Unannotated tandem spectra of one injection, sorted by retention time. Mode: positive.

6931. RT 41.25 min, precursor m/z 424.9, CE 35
156.9  16
174.9  33
204.2  10
249.3  6
260.4  10
266.1  18
277.2  7
325.6  16
342.9  21
365.2  22
369.3  10
379.5  39
383.5  25
384.2  29
386.3  20
393.2  23
406.1  6
407.0  83
407.7  39
409.1  7
415.5  100
425.0  25

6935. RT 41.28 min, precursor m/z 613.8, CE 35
229.3  12
266.3  63
353.3  100
371.4  54
372.9  50
440.0  26
455.1  53
479.3  21
502.9  41
519.3  43
534.2  25
539.7  80
553.8  27
559.2  25
579.3  87
593.7  28
594.6  23
595.5  28
605.2  36
613.5  58

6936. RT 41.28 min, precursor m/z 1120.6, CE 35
448.5  51
670.5  39
724.2  47
879.2  100
1068.9  71

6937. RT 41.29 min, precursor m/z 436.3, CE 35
141.0  10
149.2  9
355.0  7
387.2  5
391.0  100
392.4  7
417.6  25

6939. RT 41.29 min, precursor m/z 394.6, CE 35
255.1  47
259.0  72
324.6  34
326.8  34
330.5  19
347.8  14
358.4  35
376.4  100
377.4  77

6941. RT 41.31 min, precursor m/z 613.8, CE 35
220.9  11
309.1  88
391.6  12
414.1  23
437.3  22
481.1  9
542.8  26
550.0  49
566.9  14
567.9  12
568.5  7
573.3  83
577.4  8
581.1  33
595.6  100
604.4  85
613.6  63

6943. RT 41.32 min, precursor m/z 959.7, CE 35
799.5  35
922.0  100
926.6  34
942.2  32

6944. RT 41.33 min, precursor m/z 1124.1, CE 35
379.2  61
428.1  77
891.7  55
1114.8  100

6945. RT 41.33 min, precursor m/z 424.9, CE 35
185.1  19
275.3  40
369.1  25
379.0  51
380.0  9
384.3  29
393.1  19
406.3  12
407.3  21
415.8  100

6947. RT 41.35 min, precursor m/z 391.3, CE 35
149.0  81
150.8  41
166.8  73
261.3  30
278.8  11
279.9  100
329.1  55

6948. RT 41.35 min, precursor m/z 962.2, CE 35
717.8  42
881.2  74
948.7  100

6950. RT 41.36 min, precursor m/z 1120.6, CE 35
393.2  68
777.9  100
990.0  40

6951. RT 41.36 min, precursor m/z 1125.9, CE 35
1051.4  17
1067.4  100
1107.2  45

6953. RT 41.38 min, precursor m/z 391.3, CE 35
149.1  100
150.0  58
167.1  4
168.1  28
185.7  4
249.2  7
261.2  23
261.9  27
279.0  23
280.1  56
307.2  8
328.7  5
338.7  36
357.5  13
359.1  15
364.2  3
365.2  7
374.6  24
375.4  5

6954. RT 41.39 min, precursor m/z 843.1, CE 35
315.5  41
338.4  66
350.4  52
644.2  35
781.9  30
797.0  86
806.3  100

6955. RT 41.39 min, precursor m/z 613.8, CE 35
383.1  57
383.7  17
576.3  69
578.1  58
595.1  46
596.3  100
597.4  49

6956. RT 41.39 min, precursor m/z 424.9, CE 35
315.3  19
319.3  17
368.0  46
379.2  9
383.3  19
383.9  8
389.2  16
406.1  39
407.3  100

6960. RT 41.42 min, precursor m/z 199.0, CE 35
71.1  5
81.0  16
82.8  19
85.1  8
93.7  3
95.1  28
97.0  31
107.1  19
110.0  13
111.0  19
115.9  4
116.9  5
121.3  5
122.0  6
123.1  13
124.8  8
128.3  22
136.0  3
139.2  13
153.1  7
156.3  8
157.8  60
163.1  17
171.3  7
181.0  100

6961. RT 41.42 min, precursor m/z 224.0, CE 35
178.1  4
179.5  3
182.9  100
203.2  3
206.0  4
207.0  29

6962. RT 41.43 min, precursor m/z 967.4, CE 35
823.1  100

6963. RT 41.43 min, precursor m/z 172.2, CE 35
89.0  7
90.0  9
111.9  8
116.1  4
130.3  13
131.0  100
135.9  5
144.1  8
148.9  3
151.3  10
152.0  16
154.0  47
155.0  8

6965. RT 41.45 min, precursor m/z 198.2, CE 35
69.0  17
71.1  8
79.0  15
81.0  30
82.9  85
85.1  12
86.1  11
93.0  15
95.1  64
97.0  100
99.9  16
107.0  46
108.9  14
111.0  29
114.0  36
121.0  72
124.0  7
125.0  22
126.8  9
128.2  27
135.1  16
139.1  9
142.2  10
152.2  6
156.3  23
157.0  31
163.1  18
180.1  26

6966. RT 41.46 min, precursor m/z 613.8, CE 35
235.2  51
365.9  18
454.9  20
555.4  15
577.1  25
595.9  100
601.4  32

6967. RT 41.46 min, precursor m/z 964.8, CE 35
879.8  100

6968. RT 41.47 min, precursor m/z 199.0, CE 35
67.0  8
69.0  23
79.1  7
83.0  27
85.6  6
93.0  3
95.9  42
97.0  19
97.9  4
99.0  12
99.9  8
101.1  3
110.0  8
111.1  11
113.1  6
120.9  16
124.2  5
126.3  10
128.0  10
129.2  5
141.8  6
157.9  100
163.2  26
164.4  10
171.2  3
180.1  6
180.9  68

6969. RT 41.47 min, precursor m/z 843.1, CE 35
372.7  45
721.7  62
723.1  53
808.0  79
825.0  100

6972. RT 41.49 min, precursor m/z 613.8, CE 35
332.9  100
355.3  83
397.4  34
415.3  90
455.2  76
534.3  47
544.1  48
567.8  34
577.7  47
595.1  39
596.0  85

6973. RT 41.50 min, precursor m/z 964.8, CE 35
812.0  100
956.7  100

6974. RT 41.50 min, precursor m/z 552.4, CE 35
185.3  11
193.3  10
225.2  18
256.1  15
270.2  18
329.3  7
344.4  29
405.4  19
423.7  9
444.0  52
457.2  9
526.9  10
534.2  7
535.3  29
538.4  100

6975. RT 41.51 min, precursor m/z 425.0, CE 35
147.2  6
171.0  11
227.2  18
279.2  11
295.1  8
319.2  14
323.3  9
325.1  12
327.4  31
340.2  55
353.3  6
361.3  10
362.3  6
371.2  10
379.2  48
384.0  98
387.2  15
393.0  37
395.6  26
401.9  14
407.1  100
416.1  48
424.9  23

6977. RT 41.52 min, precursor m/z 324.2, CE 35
212.1  3
268.2  100

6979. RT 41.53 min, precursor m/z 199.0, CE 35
66.8  6
81.0  4
83.0  28
92.9  5
93.9  3
95.1  8
95.8  6
96.9  20
99.4  13
100.0  11
106.9  16
110.2  5
111.0  16
114.0  9
115.0  7
121.1  7
128.3  5
135.0  4
139.1  15
140.9  9
142.0  23
146.9  4
154.9  7
157.9  100
163.0  9
180.3  6
181.1  42
182.1  5

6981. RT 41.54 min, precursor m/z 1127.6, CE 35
369.6  53
977.6  100

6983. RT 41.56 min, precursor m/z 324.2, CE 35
268.2  100

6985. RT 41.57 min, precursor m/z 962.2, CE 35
911.8  100

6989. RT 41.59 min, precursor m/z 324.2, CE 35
268.1  100

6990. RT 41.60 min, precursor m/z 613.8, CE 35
281.4  34
459.3  17
517.0  55
570.9  55
578.0  100
605.1  86
608.2  49
613.9  44

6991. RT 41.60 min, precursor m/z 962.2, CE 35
466.9  45
838.3  21
908.0  44
945.1  100

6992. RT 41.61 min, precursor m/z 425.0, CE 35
194.8  3
216.9  10
223.2  17
242.9  4
283.1  8
290.8  34
293.1  12
309.2  6
312.2  10
341.2  5
342.7  4
351.6  9
357.2  22
366.5  13
369.1  5
375.1  7
378.2  23
383.3  7
385.0  18
395.8  8
404.2  16
405.9  21
407.2  100
415.5  19

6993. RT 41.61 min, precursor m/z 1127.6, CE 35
737.9  6
1114.4  29
1119.6  100

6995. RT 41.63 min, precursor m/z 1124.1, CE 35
354.2  31
417.4  89
769.2  96
933.7  100
1067.7  60
1106.2  52

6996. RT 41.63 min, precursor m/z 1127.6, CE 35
673.4  75
842.9  100

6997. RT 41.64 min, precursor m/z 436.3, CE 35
251.2  3
278.8  9
333.1  4
391.1  100
392.2  3
394.9  4
418.7  9
419.4  3

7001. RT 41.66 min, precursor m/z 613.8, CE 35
305.1  39
395.2  27
455.1  41
502.9  15
546.0  53
548.0  19
578.3  8
590.8  100
595.2  50

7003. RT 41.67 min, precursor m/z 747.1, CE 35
596.7  35
636.0  20
639.7  53
655.0  30
674.3  55
718.5  100
726.5  25
729.5  17

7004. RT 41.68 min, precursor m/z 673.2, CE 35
246.8  15
540.9  19
606.9  14
637.2  85
655.2  100

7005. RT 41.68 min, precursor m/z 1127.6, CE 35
643.9  100

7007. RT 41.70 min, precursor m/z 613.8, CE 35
263.1  35
294.5  50
432.4  8
455.4  41
507.4  25
539.7  11
554.0  18
567.4  100
569.4  25
572.2  15
577.2  23
595.0  71
595.8  56
603.6  64
606.0  13
613.9  26

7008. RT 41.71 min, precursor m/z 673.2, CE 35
399.4  100
415.2  49
545.8  35
628.2  27
644.1  46
655.4  54

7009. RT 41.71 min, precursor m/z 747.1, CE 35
621.8  25
648.8  100
652.6  43
661.9  35
710.8  65
728.7  33

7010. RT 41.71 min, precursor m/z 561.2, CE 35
183.1  6
271.0  13
309.2  9
339.7  5
368.0  10
426.8  11
445.0  6
499.3  18
500.8  55
501.4  18
514.0  13
515.0  7
543.2  100
544.0  15

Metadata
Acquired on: LTQ-FT (Thermo Fisher Scientific)
Sample: blank or medium control
Study: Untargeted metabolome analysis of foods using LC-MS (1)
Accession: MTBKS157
